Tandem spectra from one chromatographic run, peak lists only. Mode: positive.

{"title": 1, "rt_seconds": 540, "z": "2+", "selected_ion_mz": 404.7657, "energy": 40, "peak_list": [[67.055, 65], [81.070, 74], [95.086, 45], [123.044, 103], [124.048, 40], [131.002, 163], [147.031, 132], [149.012, 126], [156.036, 79], [278.146, 999], [278.647, 260], [293.054, 42]]}

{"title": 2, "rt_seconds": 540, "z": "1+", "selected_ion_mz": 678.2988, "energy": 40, "peak_list": [[515.320, 248], [516.323, 999]]}

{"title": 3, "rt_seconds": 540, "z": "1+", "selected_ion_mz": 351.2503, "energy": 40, "peak_list": [[56.966, 157], [81.071, 44], [90.977, 75], [110.975, 43], [213.800, 96], [213.826, 52], [319.195, 999], [320.198, 113], [335.295, 67], [337.205, 739], [338.208, 94], [351.251, 906]]}

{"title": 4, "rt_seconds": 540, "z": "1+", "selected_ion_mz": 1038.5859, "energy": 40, "peak_list": [[86.096, 48], [104.990, 43], [124.938, 152], [149.967, 51], [167.980, 178], [236.284, 50], [300.943, 156], [300.985, 98], [333.952, 50], [461.205, 611], [480.436, 55], [522.258, 999], [546.537, 58], [751.747, 53], [873.532, 51]]}

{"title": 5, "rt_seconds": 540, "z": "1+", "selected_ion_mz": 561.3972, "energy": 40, "peak_list": [[62.982, 55], [90.977, 38], [104.993, 210], [116.993, 75], [119.008, 36], [135.003, 40], [137.019, 115], [147.003, 43], [259.079, 900], [281.061, 265], [299.071, 881], [325.211, 242], [474.204, 36], [561.401, 999]]}

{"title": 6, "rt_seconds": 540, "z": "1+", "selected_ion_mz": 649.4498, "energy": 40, "peak_list": [[53.951, 8], [86.097, 17], [118.870, 8], [136.895, 8], [138.157, 9], [184.074, 29], [198.906, 10], [300.944, 26], [317.980, 8], [321.227, 16], [472.766, 11], [604.195, 14], [649.450, 999]]}

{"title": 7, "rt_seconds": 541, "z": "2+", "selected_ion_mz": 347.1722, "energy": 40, "peak_list": [[57.071, 92], [71.086, 54], [73.029, 25], [81.071, 23], [85.102, 29], [95.086, 34], [97.029, 30], [98.976, 47], [112.991, 21], [131.002, 147], [147.031, 101], [149.012, 104], [156.036, 54], [158.996, 39], [191.023, 42], [203.023, 34], [215.774, 23], [217.039, 26], [219.052, 26], [228.057, 30], [266.146, 122], [266.648, 35], [293.054, 102], [311.065, 39], [313.204, 30], [334.206, 28], [338.167, 28], [347.172, 999]]}

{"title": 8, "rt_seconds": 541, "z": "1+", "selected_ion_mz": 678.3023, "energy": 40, "peak_list": [[300.954, 51], [347.095, 56], [515.319, 276], [516.323, 999]]}

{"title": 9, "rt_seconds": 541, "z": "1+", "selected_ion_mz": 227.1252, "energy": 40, "peak_list": [[90.977, 999], [158.964, 179], [227.124, 186]]}

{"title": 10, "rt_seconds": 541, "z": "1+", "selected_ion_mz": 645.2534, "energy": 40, "peak_list": [[96.958, 71], [138.968, 313], [166.963, 145], [170.995, 177], [180.979, 229], [188.945, 114], [192.979, 157], [206.956, 185], [206.995, 359], [213.005, 87], [225.004, 68], [239.021, 59], [248.965, 94], [260.963, 61], [300.967, 146], [315.036, 695], [359.188, 85], [365.014, 95], [383.024, 891], [401.198, 941], [402.203, 81], [413.198, 72], [423.180, 232], [441.189, 130], [469.188, 70], [577.267, 370], [599.248, 61], [645.258, 999]]}

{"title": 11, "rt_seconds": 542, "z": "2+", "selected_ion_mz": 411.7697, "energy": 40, "peak_list": [[67.055, 95], [69.071, 106], [71.074, 83], [81.070, 126], [83.086, 111], [86.097, 599], [90.977, 101], [93.070, 69], [95.086, 138], [109.102, 76], [125.000, 214], [163.016, 254], [180.959, 68], [184.075, 85], [213.372, 328], [213.398, 150], [300.956, 118], [319.195, 999], [320.198, 207], [321.210, 394], [337.205, 679], [338.210, 145], [339.221, 637], [340.224, 116], [502.329, 544], [503.332, 209], [504.344, 655], [505.343, 118]]}

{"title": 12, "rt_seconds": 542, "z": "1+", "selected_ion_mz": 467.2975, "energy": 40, "peak_list": [[51.920, 29], [51.923, 14], [51.926, 13], [51.929, 6], [64.978, 16], [84.960, 8], [90.978, 5], [158.928, 9], [194.936, 6], [214.824, 50], [232.929, 12], [250.940, 6], [262.922, 12], [300.976, 12], [330.911, 6], [467.299, 999]]}

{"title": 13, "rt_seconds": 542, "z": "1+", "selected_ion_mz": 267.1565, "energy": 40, "peak_list": [[55.055, 17], [56.965, 16], [57.071, 13], [67.055, 11], [68.997, 9], [69.070, 14], [81.070, 27], [83.086, 11], [86.097, 18], [104.107, 19], [107.049, 12], [107.086, 12], [112.991, 15], [136.062, 33], [184.074, 21], [238.898, 14], [267.156, 999]]}

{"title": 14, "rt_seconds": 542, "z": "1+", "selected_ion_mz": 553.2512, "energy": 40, "peak_list": [[124.938, 125], [198.974, 999], [216.985, 71], [300.230, 72], [461.203, 69], [553.250, 775]]}

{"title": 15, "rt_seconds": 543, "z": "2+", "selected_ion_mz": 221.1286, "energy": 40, "peak_list": [[58.066, 210], [90.977, 606], [138.091, 37], [214.653, 45], [221.129, 999]]}

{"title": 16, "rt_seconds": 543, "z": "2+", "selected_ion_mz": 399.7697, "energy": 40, "peak_list": [[56.966, 184], [57.071, 123], [69.070, 75], [71.073, 80], [71.086, 95], [81.071, 155], [83.050, 76], [83.086, 72], [86.097, 503], [95.086, 118], [97.065, 893], [97.101, 67], [109.065, 999], [109.101, 107], [123.081, 103], [125.000, 156], [163.016, 160], [214.986, 98], [215.013, 113], [273.222, 102], [313.205, 142], [321.210, 601], [322.213, 120], [339.221, 911], [340.225, 127], [353.235, 103], [478.329, 780], [479.332, 211]]}

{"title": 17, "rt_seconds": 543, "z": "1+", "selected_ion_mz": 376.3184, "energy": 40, "peak_list": [[57.070, 5], [300.955, 12], [376.317, 999]]}

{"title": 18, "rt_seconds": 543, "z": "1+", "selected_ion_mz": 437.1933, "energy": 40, "peak_list": [[56.965, 25], [213.799, 58], [213.825, 60], [269.037, 20], [300.946, 20], [317.137, 16], [317.179, 324], [318.180, 20], [335.189, 58], [381.161, 23], [391.215, 67], [437.192, 999]]}

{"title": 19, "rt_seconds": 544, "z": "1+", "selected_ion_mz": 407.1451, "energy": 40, "peak_list": [[142.939, 310], [339.158, 999], [340.161, 91]]}

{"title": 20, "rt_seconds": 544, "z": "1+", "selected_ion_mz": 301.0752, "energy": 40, "peak_list": [[217.148, 999], [217.174, 583]]}

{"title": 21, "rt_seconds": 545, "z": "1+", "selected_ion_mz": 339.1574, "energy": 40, "peak_list": [[84.960, 38], [142.939, 382], [311.209, 57], [339.158, 999]]}

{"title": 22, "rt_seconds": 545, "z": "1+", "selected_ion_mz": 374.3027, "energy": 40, "peak_list": [[73.047, 11], [91.058, 10], [214.919, 12], [214.960, 18], [300.941, 11], [300.981, 17], [342.197, 7], [358.068, 6], [360.028, 9], [374.304, 999]]}

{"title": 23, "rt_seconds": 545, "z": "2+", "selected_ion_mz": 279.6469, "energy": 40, "peak_list": [[67.055, 486], [69.071, 171], [81.070, 553], [82.074, 225], [86.097, 245], [95.086, 484], [96.089, 256], [104.107, 210], [107.086, 132], [109.102, 359], [110.105, 194], [123.117, 182], [125.000, 218], [129.525, 334], [138.530, 161], [148.532, 174], [149.023, 336], [157.537, 247], [184.074, 362], [201.046, 279], [219.057, 265], [232.929, 189], [240.100, 476], [244.214, 325], [262.225, 675], [279.647, 999], [319.195, 487], [337.205, 290]]}

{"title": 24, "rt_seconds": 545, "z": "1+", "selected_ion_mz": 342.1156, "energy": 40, "peak_list": [[60.958, 6], [62.982, 12], [88.953, 23], [90.977, 10], [144.935, 12], [181.050, 13], [294.174, 6], [296.187, 10], [300.978, 16], [310.202, 5], [312.183, 7], [314.199, 41], [323.719, 5], [342.116, 999]]}

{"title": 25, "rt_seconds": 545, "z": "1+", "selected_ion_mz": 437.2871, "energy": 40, "peak_list": [[56.965, 9], [57.071, 11], [78.911, 5], [90.977, 6], [176.993, 25], [215.898, 48], [215.924, 12], [261.999, 6], [269.038, 15], [300.942, 10], [300.978, 13], [303.120, 11], [317.179, 88], [318.181, 11], [325.100, 6], [335.189, 22], [381.160, 13], [391.216, 17], [437.288, 999]]}

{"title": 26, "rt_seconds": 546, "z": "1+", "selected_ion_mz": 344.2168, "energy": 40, "peak_list": [[56.965, 53], [62.982, 40], [90.977, 999], [213.914, 96], [213.939, 518], [276.230, 315], [300.966, 138], [344.217, 311]]}

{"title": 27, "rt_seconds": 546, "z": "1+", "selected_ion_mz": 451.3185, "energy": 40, "peak_list": [[63.920, 17], [64.978, 39], [89.060, 24], [135.003, 33], [214.041, 17], [214.106, 31], [214.140, 100], [214.180, 91], [214.213, 25], [214.246, 27], [300.929, 18], [300.974, 47], [311.258, 29], [435.667, 22], [451.312, 999]]}

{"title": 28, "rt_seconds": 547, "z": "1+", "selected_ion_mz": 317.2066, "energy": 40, "peak_list": [[56.965, 18], [62.982, 350], [104.993, 22], [213.980, 48], [214.006, 34], [300.963, 23], [317.207, 999]]}

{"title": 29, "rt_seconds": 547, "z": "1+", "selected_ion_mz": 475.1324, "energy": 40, "peak_list": [[90.977, 72], [120.966, 67], [142.939, 271], [164.008, 60], [213.966, 61], [313.273, 51], [339.157, 999], [340.162, 53], [407.145, 190], [433.233, 103]]}

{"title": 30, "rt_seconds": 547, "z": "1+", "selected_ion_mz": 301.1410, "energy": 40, "peak_list": [[245.079, 17], [301.141, 999]]}

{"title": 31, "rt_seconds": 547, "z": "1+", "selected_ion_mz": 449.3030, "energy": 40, "peak_list": [[107.047, 11], [124.938, 48], [136.931, 41], [142.948, 15], [144.112, 8], [154.930, 9], [154.942, 55], [158.113, 9], [160.024, 7], [172.952, 30], [190.962, 10], [192.958, 8], [210.968, 11], [214.140, 25], [214.180, 45], [214.218, 11], [214.251, 8], [228.980, 24], [275.937, 7], [278.711, 9], [300.961, 23], [365.244, 13], [417.275, 9], [449.302, 999]]}

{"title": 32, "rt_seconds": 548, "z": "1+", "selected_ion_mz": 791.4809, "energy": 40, "peak_list": [[124.938, 80], [176.992, 59], [195.003, 59], [198.974, 999], [216.985, 56], [461.203, 44], [791.482, 453]]}

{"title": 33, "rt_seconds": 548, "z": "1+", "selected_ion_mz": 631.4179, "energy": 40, "peak_list": [[81.070, 48], [88.896, 43], [215.111, 629], [252.316, 48], [300.961, 159], [317.208, 55], [418.230, 57], [419.237, 112], [571.361, 999], [572.365, 118], [585.532, 102], [613.440, 47]]}

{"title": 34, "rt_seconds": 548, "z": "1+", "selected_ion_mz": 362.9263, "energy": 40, "peak_list": [[56.966, 124], [84.960, 141], [90.977, 999], [158.964, 523], [215.090, 46], [226.952, 374], [316.195, 78], [334.205, 308], [335.209, 152], [348.222, 73], [350.236, 91]]}

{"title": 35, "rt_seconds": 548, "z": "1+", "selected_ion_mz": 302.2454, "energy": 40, "peak_list": [[300.940, 8], [300.983, 14], [302.079, 7], [302.144, 27], [302.246, 999]]}

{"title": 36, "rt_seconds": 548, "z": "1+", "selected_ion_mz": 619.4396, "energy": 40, "peak_list": [[50.074, 9], [59.034, 9], [118.845, 10], [155.148, 10], [283.019, 23], [300.987, 19], [304.025, 10], [432.993, 11], [437.235, 19], [499.364, 14], [572.194, 11], [619.437, 999]]}

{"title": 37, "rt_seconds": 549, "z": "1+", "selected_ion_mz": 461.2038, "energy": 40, "peak_list": [[124.938, 72], [180.963, 11], [198.974, 6], [213.789, 28], [300.960, 8], [429.375, 6], [461.204, 999]]}

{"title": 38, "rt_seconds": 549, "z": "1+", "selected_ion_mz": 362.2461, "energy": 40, "peak_list": [[56.966, 386], [71.953, 49], [84.960, 225], [90.977, 999], [97.992, 58], [109.992, 54], [130.018, 83], [141.022, 52], [142.017, 63], [155.037, 55], [156.034, 54], [158.964, 594], [198.081, 50], [215.116, 112], [226.952, 408], [238.112, 101], [240.128, 53], [252.127, 100], [280.158, 69], [314.180, 55], [316.195, 169], [330.211, 50], [332.227, 160], [334.206, 728], [335.207, 83], [348.222, 307], [350.237, 449], [352.214, 48]]}

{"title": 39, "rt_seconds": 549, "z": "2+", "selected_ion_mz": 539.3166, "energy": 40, "peak_list": [[86.097, 95], [104.107, 491], [162.947, 23], [180.958, 28], [184.074, 36], [213.744, 37], [319.195, 40], [473.196, 26], [502.329, 44], [509.776, 39], [539.317, 999], [974.525, 24]]}

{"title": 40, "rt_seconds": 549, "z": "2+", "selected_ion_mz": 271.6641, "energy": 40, "peak_list": [[55.055, 59], [67.055, 150], [69.070, 82], [81.070, 136], [86.097, 121], [95.086, 115], [104.107, 519], [121.536, 90], [125.000, 50], [130.541, 85], [140.543, 202], [149.549, 999], [150.050, 173], [150.547, 62], [156.556, 184], [156.975, 66], [158.554, 104], [161.057, 53], [182.990, 56], [184.074, 65], [214.108, 104], [240.099, 181], [242.063, 58], [243.646, 52], [280.079, 149], [280.662, 58], [298.090, 50], [321.227, 123]]}

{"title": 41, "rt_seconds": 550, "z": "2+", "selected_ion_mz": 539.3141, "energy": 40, "peak_list": [[86.097, 156], [104.107, 847], [125.000, 36], [162.947, 36], [180.958, 51], [184.074, 74], [319.195, 79], [337.205, 40], [473.198, 46], [502.329, 59], [509.777, 63], [539.316, 999], [974.518, 38]]}

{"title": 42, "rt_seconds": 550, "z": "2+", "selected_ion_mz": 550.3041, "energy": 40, "peak_list": [[86.097, 99], [104.107, 999], [203.008, 131], [262.082, 68], [319.195, 85], [337.205, 53], [601.162, 48], [893.402, 224], [894.406, 70], [996.502, 42]]}

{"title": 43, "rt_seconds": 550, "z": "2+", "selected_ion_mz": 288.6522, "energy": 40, "peak_list": [[67.055, 53], [81.070, 60], [86.097, 77], [90.977, 999], [104.107, 167], [125.000, 50], [149.549, 75], [150.050, 105], [150.548, 87], [184.074, 150], [213.487, 125], [220.935, 665], [240.100, 97], [257.062, 53], [272.160, 113], [272.659, 90]]}

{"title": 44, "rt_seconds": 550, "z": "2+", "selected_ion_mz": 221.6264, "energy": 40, "peak_list": [[55.055, 47], [58.066, 999], [67.055, 111], [69.070, 55], [81.071, 265], [90.977, 866], [93.070, 41], [95.086, 311], [96.081, 93], [104.107, 58], [107.086, 47], [109.102, 205], [121.101, 92], [123.117, 63], [138.091, 96], [147.117, 46], [148.076, 40], [160.076, 56], [162.128, 40], [203.180, 53], [300.974, 103]]}

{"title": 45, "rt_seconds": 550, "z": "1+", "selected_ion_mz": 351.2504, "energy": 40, "peak_list": [[56.966, 31], [71.953, 6], [90.055, 9], [97.968, 6], [110.975, 9], [128.986, 9], [300.966, 33], [319.193, 157], [320.197, 16], [337.204, 112], [338.209, 15], [351.251, 999]]}

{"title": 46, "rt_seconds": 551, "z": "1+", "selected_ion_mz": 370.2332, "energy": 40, "peak_list": [[73.048, 339], [90.977, 998], [91.058, 343], [215.009, 94], [267.000, 43], [268.979, 143], [285.010, 268], [299.061, 44], [300.950, 93], [300.988, 62], [302.246, 999], [303.250, 95], [310.205, 53], [338.200, 72], [355.070, 317]]}

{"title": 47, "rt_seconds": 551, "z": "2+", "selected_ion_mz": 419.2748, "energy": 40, "peak_list": [[86.097, 64], [104.107, 123], [112.991, 79], [129.525, 130], [138.530, 64], [148.532, 169], [157.538, 236], [184.074, 164], [240.100, 54], [270.642, 50], [279.647, 999], [280.149, 274], [319.195, 71], [337.205, 49]]}

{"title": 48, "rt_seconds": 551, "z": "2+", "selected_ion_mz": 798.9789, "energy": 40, "peak_list": [[119.085, 84], [125.000, 226], [136.931, 115], [180.958, 136], [184.074, 568], [210.968, 77], [243.084, 139], [300.946, 287], [300.989, 161], [319.194, 283], [320.197, 79], [335.260, 94], [337.204, 141], [337.272, 97], [455.188, 159], [473.198, 228], [502.328, 260], [519.293, 999], [521.308, 667], [539.313, 656], [539.816, 316], [710.881, 165], [739.449, 73], [798.984, 462], [974.514, 289], [1493.861, 262], [1494.855, 237], [1584.252, 80]]}

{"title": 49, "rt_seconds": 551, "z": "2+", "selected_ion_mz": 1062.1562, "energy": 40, "peak_list": [[146.982, 207], [300.977, 53], [337.274, 65], [483.248, 627], [484.252, 122], [542.322, 999], [543.325, 248]]}

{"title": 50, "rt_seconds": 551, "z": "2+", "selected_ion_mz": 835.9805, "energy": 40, "peak_list": [[146.982, 615], [156.411, 94], [184.073, 77], [186.295, 71], [207.817, 69], [213.616, 375], [213.642, 999], [228.426, 77], [230.010, 69], [242.412, 74], [300.961, 395], [336.343, 72], [483.247, 302], [542.322, 588], [652.534, 173], [776.531, 488], [822.636, 87], [1062.636, 98], [1274.413, 78]]}

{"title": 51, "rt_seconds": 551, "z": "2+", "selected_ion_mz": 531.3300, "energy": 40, "peak_list": [[81.070, 51], [86.097, 258], [95.086, 45], [104.107, 999], [125.000, 57], [184.074, 55], [195.003, 230], [204.063, 66], [240.100, 43], [262.957, 46], [321.227, 42], [337.274, 66], [486.283, 55], [502.332, 158], [522.319, 60], [542.308, 55]]}

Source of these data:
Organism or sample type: Triticum aestivum
Instrument: Thermo Q Exactive HF-X Orbitrap
Run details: method: positive polarity, C18; material: grain; strain: Zhoumai 22; extract: 80% methanol; cultivar: ZM22; sample source: wheat grains
Study: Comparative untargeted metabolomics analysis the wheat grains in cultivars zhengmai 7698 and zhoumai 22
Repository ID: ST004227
